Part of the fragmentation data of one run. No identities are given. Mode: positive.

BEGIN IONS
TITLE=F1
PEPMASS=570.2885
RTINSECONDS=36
570.2871 85
195.0354 100
116.9672 13
END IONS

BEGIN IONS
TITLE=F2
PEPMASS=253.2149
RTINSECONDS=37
235.2054 4
217.1959 4
195.0359 100
134.9774 5
116.9682 70
114.9534 4
95.0885 4
88.9377 3
59.0630 41
END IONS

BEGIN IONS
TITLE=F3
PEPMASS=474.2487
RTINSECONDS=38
432.2147 4
414.2047 72
387.1805 15
377.2667 5
376.2701 4
280.2060 6
105.0691 7
88.0764 65
60.0639 12
59.0626 100
END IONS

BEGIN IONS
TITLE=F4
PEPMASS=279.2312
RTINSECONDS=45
279.2317 44
219.0545 15
219.0174 8
201.0469 43
177.0090 9
159.0334 34
158.9966 68
149.0230 29
98.9764 100
67.0559 9
END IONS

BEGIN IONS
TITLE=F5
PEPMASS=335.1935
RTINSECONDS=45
335.1974 100
318.2226 7
317.2044 5
317.1772 18
316.9826 4
292.9614 4
282.2525 4
256.9591 5
232.9770 3
59.0630 10
END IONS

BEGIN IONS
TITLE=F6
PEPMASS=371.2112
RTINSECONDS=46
336.2259 22
329.0106 13
311.1887 97
293.1773 100
268.2613 12
195.0362 58
116.9694 32
101.1146 15
100.1128 44
59.0622 22
END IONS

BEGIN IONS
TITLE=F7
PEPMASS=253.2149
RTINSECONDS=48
253.2188 7
217.1973 3
195.0357 100
183.1014 4
141.0551 3
134.9782 6
116.9682 73
88.9367 5
59.0624 43
END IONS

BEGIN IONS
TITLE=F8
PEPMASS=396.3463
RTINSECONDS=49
396.3437 48
379.2635 11
379.2089 20
319.1964 12
261.1489 7
249.0759 6
149.0231 56
101.0589 6
100.1130 100
83.0888 9
END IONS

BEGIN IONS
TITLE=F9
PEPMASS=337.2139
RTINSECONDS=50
319.2274 12
319.1972 100
301.2212 12
279.0916 64
277.0289 17
256.9610 9
217.0502 9
216.9497 34
201.0474 13
59.0623 23
END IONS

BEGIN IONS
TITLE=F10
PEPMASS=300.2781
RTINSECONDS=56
300.2788 100
283.1761 8
275.2005 5
263.7346 6
259.0636 3
240.1354 3
235.1676 11
209.1506 6
140.1432 21
58.0676 27
END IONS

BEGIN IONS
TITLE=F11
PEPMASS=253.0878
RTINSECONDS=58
253.0899 9
195.0360 100
152.9896 4
134.9792 5
116.9674 67
114.9536 4
59.0625 45
END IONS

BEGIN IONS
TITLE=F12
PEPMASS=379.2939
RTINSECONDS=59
362.2836 56
361.2568 22
321.1418 25
280.0995 64
279.0970 73
258.9583 64
217.0210 20
214.9538 66
149.0243 37
59.0622 100
END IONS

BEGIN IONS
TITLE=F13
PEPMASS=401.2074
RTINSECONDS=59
341.2094 11
341.0926 6
300.1911 13
300.1577 11
299.1719 8
296.9608 11
258.1522 8
240.1398 13
239.1327 22
59.0625 100
END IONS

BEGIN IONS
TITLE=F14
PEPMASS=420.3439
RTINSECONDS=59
420.3397 100
325.0338 29
313.0093 18
300.1561 49
299.1541 15
258.1446 41
240.1359 79
239.1308 57
100.1120 57
98.9754 16
END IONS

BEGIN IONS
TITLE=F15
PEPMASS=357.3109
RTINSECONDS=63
357.3111 41
340.1894 5
340.1666 6
297.2014 6
59.0627 100
END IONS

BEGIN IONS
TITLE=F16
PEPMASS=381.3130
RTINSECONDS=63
381.3119 99
322.2431 19
321.2356 19
321.1774 19
280.1221 100
260.9563 54
240.9865 21
200.9745 30
172.9433 22
59.0631 94
END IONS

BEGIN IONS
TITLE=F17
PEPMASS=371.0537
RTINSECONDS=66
371.0551 100
353.0440 37
329.0151 16
268.9552 14
268.2647 48
253.1408 11
222.1199 10
195.0334 75
116.9694 36
59.0625 99
END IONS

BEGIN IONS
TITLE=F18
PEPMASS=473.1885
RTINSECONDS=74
195.0356 100
116.9682 15
END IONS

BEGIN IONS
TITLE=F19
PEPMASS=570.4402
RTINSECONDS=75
570.4391 100
552.3230 4
509.1995 4
371.2268 10
186.0768 21
185.0763 28
184.0726 70
133.0853 4
100.1126 10
86.0976 3
END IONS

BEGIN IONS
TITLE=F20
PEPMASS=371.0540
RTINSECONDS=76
371.0554 94
353.0514 26
336.3492 8
329.0045 39
313.3193 7
268.9565 18
268.2638 20
195.0357 100
116.9684 51
59.0639 36
END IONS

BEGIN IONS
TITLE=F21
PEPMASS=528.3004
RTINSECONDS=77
528.2980 100
511.3047 7
510.2935 5
387.2812 85
386.2780 18
385.2732 16
339.2889 35
END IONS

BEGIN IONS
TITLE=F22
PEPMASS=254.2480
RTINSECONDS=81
254.2466 100
237.1774 6
224.2352 7
196.0388 35
195.0341 41
183.1703 4
117.9713 12
116.9672 33
60.0650 6
59.0626 18
END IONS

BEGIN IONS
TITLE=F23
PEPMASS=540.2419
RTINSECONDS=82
540.2463 87
497.1975 11
479.1859 100
343.1923 15
327.2042 14
195.0294 4
184.0731 4
179.9771 4
177.1175 6
133.0891 4
END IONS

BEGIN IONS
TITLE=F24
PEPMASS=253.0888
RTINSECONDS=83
253.0915 14
195.0360 100
134.9762 4
116.9683 67
114.9526 4
88.9367 4
59.0627 38
END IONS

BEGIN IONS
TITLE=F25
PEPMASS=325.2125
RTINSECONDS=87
325.2125 100
307.2616 10
289.2539 4
285.1821 3
267.1605 10
264.9867 3
247.0752 11
191.0856 8
105.0349 4
67.0553 4
END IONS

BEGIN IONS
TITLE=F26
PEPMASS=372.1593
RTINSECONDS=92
356.2202 19
355.1848 28
355.1123 100
354.3445 39
354.3292 17
336.3307 22
228.0634 24
196.0474 17
117.0662 17
59.0615 15
END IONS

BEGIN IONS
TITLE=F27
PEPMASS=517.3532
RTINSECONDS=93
517.3572 65
476.1747 10
476.1533 5
458.2344 13
457.2022 27
323.1973 100
317.1753 4
239.0000 27
217.0296 6
217.0170 25
END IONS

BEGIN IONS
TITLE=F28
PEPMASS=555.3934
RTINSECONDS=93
555.3914 13
497.3432 62
497.2829 17
496.3375 12
495.3745 71
495.2399 7
495.2166 8
285.1743 30
267.1629 100
184.0737 27
END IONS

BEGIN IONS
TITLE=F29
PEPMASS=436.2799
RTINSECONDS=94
419.3602 10
419.3149 6
419.2552 46
376.2159 28
335.1880 8
318.1814 9
317.1782 100
265.2557 22
247.2439 10
155.0109 24
END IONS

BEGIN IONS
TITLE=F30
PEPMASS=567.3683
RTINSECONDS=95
509.3488 3
373.2737 6
373.2134 100
367.2012 5
238.9996 3
217.0175 4
END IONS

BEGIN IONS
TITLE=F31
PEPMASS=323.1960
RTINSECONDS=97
323.1964 100
305.1283 1
279.1284 3
259.2637 1
245.1490 1
195.1196 4
159.0262 1
98.9799 3
END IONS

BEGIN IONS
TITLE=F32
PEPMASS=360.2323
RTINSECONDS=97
360.2366 100
343.1594 10
343.0980 5
342.2280 7
325.1557 10
324.3621 12
319.2240 17
300.1983 25
163.0763 75
105.0313 11
END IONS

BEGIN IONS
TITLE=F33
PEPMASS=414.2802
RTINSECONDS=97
414.2807 11
397.2961 27
354.2067 16
312.1945 14
311.1898 5
294.1828 100
293.1805 31
271.1556 26
121.0651 5
100.1126 36
END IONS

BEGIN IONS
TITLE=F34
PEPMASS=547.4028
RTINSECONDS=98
529.3500 9
488.2733 5
487.2094 30
311.1905 8
293.1797 57
232.9831 6
185.0760 25
184.0736 100
124.9997 4
END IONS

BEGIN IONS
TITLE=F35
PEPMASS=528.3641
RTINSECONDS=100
528.3627 100
469.2907 27
387.2902 45
345.2999 6
339.2900 18
289.2678 2
END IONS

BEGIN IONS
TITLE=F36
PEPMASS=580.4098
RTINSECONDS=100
580.4105 13
522.3563 100
504.3435 6
184.0740 55
END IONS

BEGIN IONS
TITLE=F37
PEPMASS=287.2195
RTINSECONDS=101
270.2811 3
269.3017 4
269.2670 100
251.2610 14
239.2567 10
199.1641 3
135.1126 3
113.0605 3
111.1144 4
56.0522 3
END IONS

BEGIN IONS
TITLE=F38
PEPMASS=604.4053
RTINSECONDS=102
604.4102 11
546.3555 100
544.3367 83
528.3432 4
485.2628 21
339.2906 5
184.0732 42
146.9818 4
END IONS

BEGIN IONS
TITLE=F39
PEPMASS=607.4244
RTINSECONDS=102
607.4203 5
547.4052 83
487.2094 8
353.2024 7
311.1902 17
293.1798 100
END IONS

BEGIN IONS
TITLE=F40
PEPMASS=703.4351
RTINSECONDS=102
703.4336 100
644.4008 8
643.3999 40
544.3373 8
539.3098 32
520.3698 8
485.2639 7
374.2202 14
293.1785 7
184.0746 10
END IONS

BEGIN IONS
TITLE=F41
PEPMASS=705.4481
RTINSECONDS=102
684.3005 8
645.4613 4
645.3726 34
541.3312 100
540.8235 3
511.7947 6
391.1258 3
240.0999 3
END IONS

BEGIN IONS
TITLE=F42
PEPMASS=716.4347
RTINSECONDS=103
716.4451 7
544.3392 9
522.3564 100
504.3499 4
184.0735 32
END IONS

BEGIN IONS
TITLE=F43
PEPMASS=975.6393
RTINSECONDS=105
975.6420 45
915.5966 9
522.3552 100
496.3405 25
184.0729 11
END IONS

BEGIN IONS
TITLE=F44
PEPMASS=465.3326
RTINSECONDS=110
465.3344 100
448.1189 2
405.2200 2
345.2024 25
344.1988 9
343.1924 10
285.1727 4
59.0621 52
END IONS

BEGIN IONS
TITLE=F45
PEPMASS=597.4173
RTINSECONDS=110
597.4201 15
537.2245 56
343.1950 100
END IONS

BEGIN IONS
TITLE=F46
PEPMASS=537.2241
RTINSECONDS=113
537.2241 100
495.1972 2
477.1831 17
417.1471 2
361.2099 2
343.1958 44
325.1810 2
319.1924 2
232.9812 8
148.8896 2
END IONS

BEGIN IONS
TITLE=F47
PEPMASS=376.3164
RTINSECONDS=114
376.3196 100
359.3135 5
358.3056 1
341.3072 4
341.2753 5
341.2379 2
335.1743 20
334.1655 4
267.2328 1
256.9603 1
END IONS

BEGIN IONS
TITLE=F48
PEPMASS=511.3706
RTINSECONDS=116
493.3483 12
185.0769 26
184.0737 100
124.9999 5
END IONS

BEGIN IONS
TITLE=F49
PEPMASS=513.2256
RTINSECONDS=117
513.2239 100
459.2367 2
319.1946 11
250.9939 7
232.9839 22
186.0781 2
185.0788 1
184.0757 2
148.8882 4
146.8735 3
END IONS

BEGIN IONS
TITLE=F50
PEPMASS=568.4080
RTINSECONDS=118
568.4070 11
510.3568 100
509.2668 14
492.3447 5
184.0743 27
END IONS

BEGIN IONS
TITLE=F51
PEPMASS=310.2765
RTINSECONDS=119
310.2768 100
293.2487 17
293.2001 4
293.1791 10
257.2266 4
207.1743 4
195.0325 8
116.1058 4
101.0583 6
99.0470 6
END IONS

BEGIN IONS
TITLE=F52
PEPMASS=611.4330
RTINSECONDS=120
611.4327 66
512.3578 5
349.2064 6
343.1958 7
331.1949 100
319.1956 15
END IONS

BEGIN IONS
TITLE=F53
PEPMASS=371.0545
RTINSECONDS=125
371.0563 100
355.0783 35
353.0413 22
336.3261 51
329.0174 19
311.1847 28
268.9522 34
195.0380 85
116.9664 29
59.0628 25
END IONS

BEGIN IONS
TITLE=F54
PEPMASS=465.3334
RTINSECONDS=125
465.3335 100
448.3166 31
405.1337 26
345.2180 20
307.1889 22
304.2369 26
303.2277 13
281.0508 16
195.0347 14
59.0620 61
END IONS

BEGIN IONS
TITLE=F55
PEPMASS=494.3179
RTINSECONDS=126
494.3239 19
353.3080 7
300.2922 3
282.2807 6
195.0363 100
134.9787 3
116.9675 14
END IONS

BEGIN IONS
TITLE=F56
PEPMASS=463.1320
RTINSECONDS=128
403.1946 16
355.0758 33
343.1985 18
299.0599 16
297.0822 41
293.1772 15
281.0517 100
223.0645 83
207.0323 32
195.0357 27
END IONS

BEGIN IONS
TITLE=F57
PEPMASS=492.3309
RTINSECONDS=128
492.3378 100
475.2943 85
434.3428 13
419.2335 50
399.3334 7
363.1746 79
307.1051 26
303.2362 12
251.0466 25
100.1136 16
END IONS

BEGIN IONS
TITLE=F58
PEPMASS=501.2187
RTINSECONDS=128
501.2214 100
483.3359 3
367.1936 23
319.1917 5
294.9720 5
250.9929 7
232.9808 44
195.0335 7
148.8893 5
146.8775 3
END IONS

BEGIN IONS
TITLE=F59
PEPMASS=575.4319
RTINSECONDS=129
570.0651 5
515.2340 20
512.2619 7
381.2433 6
325.2213 4
325.2014 9
307.1949 100
195.0383 9
184.0824 4
100.1130 4
END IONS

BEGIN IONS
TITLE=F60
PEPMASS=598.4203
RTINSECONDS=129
598.4249 45
580.4869 31
539.2488 27
539.2277 24
538.1863 25
511.3515 100
510.3657 27
282.2846 20
195.0356 66
184.0771 53
END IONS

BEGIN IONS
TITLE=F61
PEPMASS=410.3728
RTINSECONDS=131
410.3755 100
393.3252 3
393.2280 20
369.2118 5
351.2524 7
279.1587 5
261.1499 5
167.0349 6
149.0235 61
59.0626 52
END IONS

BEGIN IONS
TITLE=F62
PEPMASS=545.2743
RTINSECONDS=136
504.2041 22
486.2671 100
485.2425 37
351.2272 82
345.2115 29
340.2946 23
339.2888 5
238.9998 22
217.0177 64
146.9815 16
END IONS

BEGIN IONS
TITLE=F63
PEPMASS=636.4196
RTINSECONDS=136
636.4202 100
618.3770 8
578.3805 3
576.4192 5
495.3726 3
477.3584 18
379.2167 3
330.2478 13
329.2489 10
184.0731 18
END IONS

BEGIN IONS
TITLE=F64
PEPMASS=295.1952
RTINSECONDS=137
295.1952 100
276.9890 1
237.0834 8
197.0884 1
196.0383 2
195.0363 10
134.9780 1
117.9711 1
116.9680 6
56.9663 1
END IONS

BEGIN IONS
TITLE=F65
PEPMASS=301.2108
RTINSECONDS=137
301.2112 100
284.2639 2
283.2827 55
265.2740 8
253.2731 7
END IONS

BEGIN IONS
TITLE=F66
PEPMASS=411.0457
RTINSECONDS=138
411.0484 17
351.2281 40
310.1700 9
217.0182 100
END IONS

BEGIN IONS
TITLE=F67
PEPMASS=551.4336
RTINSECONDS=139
551.4361 75
491.2469 4
491.2234 5
313.2038 19
295.1952 100
END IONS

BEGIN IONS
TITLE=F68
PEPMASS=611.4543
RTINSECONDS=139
611.4522 19
569.4476 7
551.4358 83
491.2152 4
355.2190 10
313.2066 19
295.1945 100
END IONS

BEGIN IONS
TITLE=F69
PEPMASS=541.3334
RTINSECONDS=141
541.3330 100
539.6048 1
483.2798 15
482.3007 3
346.2200 2
336.3323 1
327.1992 1
235.0775 15
195.0351 19
116.9672 4
END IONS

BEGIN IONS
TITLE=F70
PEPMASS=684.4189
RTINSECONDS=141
684.4213 100
625.3446 33
624.4704 6
624.4368 25
623.4172 5
543.3701 4
501.3562 33
427.0175 5
377.2660 4
341.0213 4
END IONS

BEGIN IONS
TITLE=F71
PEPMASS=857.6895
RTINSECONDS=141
857.6898 27
839.5414 7
821.5363 3
797.5261 7
601.4519 84
363.2215 7
345.2115 100
END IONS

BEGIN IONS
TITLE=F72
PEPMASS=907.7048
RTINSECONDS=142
907.6973 14
651.4643 100
601.4468 7
363.2195 5
345.2091 64
END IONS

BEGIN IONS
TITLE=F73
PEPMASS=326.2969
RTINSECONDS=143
326.2991 100
309.2823 7
309.2259 7
308.2961 78
308.2522 9
291.2713 4
290.2764 7
273.2619 4
195.0350 3
55.0567 3
END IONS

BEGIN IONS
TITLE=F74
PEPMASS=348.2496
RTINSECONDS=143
348.2517 100
331.2825 5
331.0072 6
330.2341 3
313.2895 2
313.2745 2
304.2600 5
270.9692 2
138.0964 2
113.0620 13
END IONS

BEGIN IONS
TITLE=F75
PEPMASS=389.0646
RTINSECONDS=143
389.0656 6
371.0542 18
348.2537 4
329.2318 6
195.0363 100
134.9795 4
116.9683 31
END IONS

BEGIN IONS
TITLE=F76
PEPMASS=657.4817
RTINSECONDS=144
351.2282 100
303.3120 3
302.3062 4
END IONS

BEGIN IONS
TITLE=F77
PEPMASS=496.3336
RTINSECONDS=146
496.3379 73
479.3908 8
461.3838 4
455.3161 6
455.3000 5
302.3051 4
283.1740 9
195.0360 100
184.0728 13
116.9680 11
END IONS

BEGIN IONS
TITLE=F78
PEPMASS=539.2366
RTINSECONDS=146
539.2344 100
510.1997 2
510.1805 3
497.2148 9
479.2009 29
419.1719 2
419.1555 4
345.2085 5
321.2181 2
232.9812 4
END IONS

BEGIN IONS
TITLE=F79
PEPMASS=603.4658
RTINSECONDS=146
603.4670 50
339.2219 16
321.2111 100
END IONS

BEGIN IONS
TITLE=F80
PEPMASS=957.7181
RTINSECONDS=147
957.7318 18
899.4982 3
897.4361 6
675.4919 100
546.3370 4
393.2318 10
345.2083 11
319.1994 14
END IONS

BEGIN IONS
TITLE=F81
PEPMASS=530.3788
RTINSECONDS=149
530.3777 100
487.2780 4
471.3043 38
427.2787 4
367.3250 2
347.3148 2
341.3070 2
334.1693 3
161.0184 2
104.1081 3
END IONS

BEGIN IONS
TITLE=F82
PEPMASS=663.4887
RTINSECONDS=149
663.4857 10
603.4658 80
381.2326 10
339.2215 19
321.2102 100
END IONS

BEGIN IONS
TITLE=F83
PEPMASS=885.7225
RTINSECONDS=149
885.7203 23
603.4650 100
339.2195 9
321.2101 45
END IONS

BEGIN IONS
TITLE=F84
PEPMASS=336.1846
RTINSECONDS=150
336.1871 100
334.1738 10
294.9889 2
250.0807 2
249.0662 1
237.0684 1
234.0467 1
195.0301 2
194.0912 2
149.0276 1
END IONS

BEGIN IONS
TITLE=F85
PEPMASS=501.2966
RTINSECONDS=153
501.2964 80
477.2276 9
470.7714 6
459.2189 21
441.2543 10
381.2312 34
341.3028 7
339.2199 18
321.2095 100
290.9325 6
END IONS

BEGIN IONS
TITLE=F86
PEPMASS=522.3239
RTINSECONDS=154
506.3560 19
500.7986 53
491.7965 52
477.2340 25
462.2360 27
459.2205 70
322.2103 12
184.0725 100
136.9312 12
104.1080 14
END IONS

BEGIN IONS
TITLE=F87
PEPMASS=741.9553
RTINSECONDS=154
741.9526 44
613.2229 7
582.2212 6
557.2025 7
482.3235 100
464.3164 22
459.2086 5
421.2663 7
341.3053 43
310.3140 6
END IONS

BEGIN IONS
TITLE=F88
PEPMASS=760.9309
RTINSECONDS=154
760.9278 100
758.4975 8
730.3999 27
708.8972 5
701.4411 11
699.8751 9
678.3507 5
595.1412 6
489.7443 8
184.0716 10
END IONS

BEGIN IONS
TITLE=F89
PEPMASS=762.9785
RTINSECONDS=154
762.9823 25
702.4246 5
582.2251 4
525.3674 3
524.3720 100
506.3627 5
459.2165 3
184.0723 10
END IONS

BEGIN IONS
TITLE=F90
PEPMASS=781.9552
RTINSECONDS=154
781.9505 100
751.4288 27
720.9006 63
572.2764 5
524.3701 6
510.7684 6
482.3198 9
464.3173 4
459.2189 5
341.3112 4
END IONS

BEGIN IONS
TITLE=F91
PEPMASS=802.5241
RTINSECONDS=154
802.5239 100
741.4752 34
538.2806 4
520.2709 80
477.2286 9
459.2190 34
END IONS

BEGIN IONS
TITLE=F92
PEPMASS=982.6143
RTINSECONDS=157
982.6112 23
940.5496 7
923.6616 8
922.6699 10
652.4886 100
651.4863 55
482.3236 16
341.3014 5
321.2087 4
295.1950 5
END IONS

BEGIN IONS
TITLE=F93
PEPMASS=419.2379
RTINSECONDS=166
419.2400 32
401.3458 3
384.3361 8
377.2286 7
366.3293 3
359.2263 100
221.1414 4
117.0704 27
END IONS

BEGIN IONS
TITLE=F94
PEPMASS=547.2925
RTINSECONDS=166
547.2868 32
488.2792 4
487.0371 3
427.0133 9
353.2633 9
353.2401 12
238.9996 9
217.0176 100
END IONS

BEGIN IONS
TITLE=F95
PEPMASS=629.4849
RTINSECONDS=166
629.4840 83
365.2397 12
359.2306 6
347.2271 100
321.2108 4
282.2893 5
238.9949 6
195.0362 4
END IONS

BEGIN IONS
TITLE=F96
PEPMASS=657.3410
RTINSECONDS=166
657.3429 23
640.3202 100
584.2546 28
349.3148 13
348.3150 16
348.2269 13
332.2901 20
331.2840 27
327.2297 12
313.2736 16
END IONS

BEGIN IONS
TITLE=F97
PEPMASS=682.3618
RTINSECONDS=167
682.3638 100
637.3098 20
581.2438 11
541.3878 2
374.3264 13
357.3006 28
352.3236 2
339.2900 14
326.2994 2
265.2526 9
END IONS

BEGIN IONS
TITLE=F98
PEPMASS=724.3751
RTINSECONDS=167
724.3746 100
665.3843 7
664.5345 4
664.4832 3
541.3859 2
530.3666 7
529.3447 3
441.9905 3
184.0730 2
88.0765 11
END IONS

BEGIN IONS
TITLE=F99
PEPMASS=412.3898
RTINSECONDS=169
412.3857 64
395.3394 15
395.3063 18
362.2002 14
353.2646 17
352.2221 34
218.0205 100
217.0174 86
100.1139 20
59.0621 32
END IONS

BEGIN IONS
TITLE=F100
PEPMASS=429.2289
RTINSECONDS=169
371.0550 35
369.2975 12
369.2307 25
369.2112 10
313.2068 17
309.2099 27
295.1936 100
195.0372 15
116.9652 6
85.0301 9
END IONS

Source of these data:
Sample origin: Homo sapiens
Strain: HepG2
Method: positive mode QTOF
Material: cultured liver cells
Title: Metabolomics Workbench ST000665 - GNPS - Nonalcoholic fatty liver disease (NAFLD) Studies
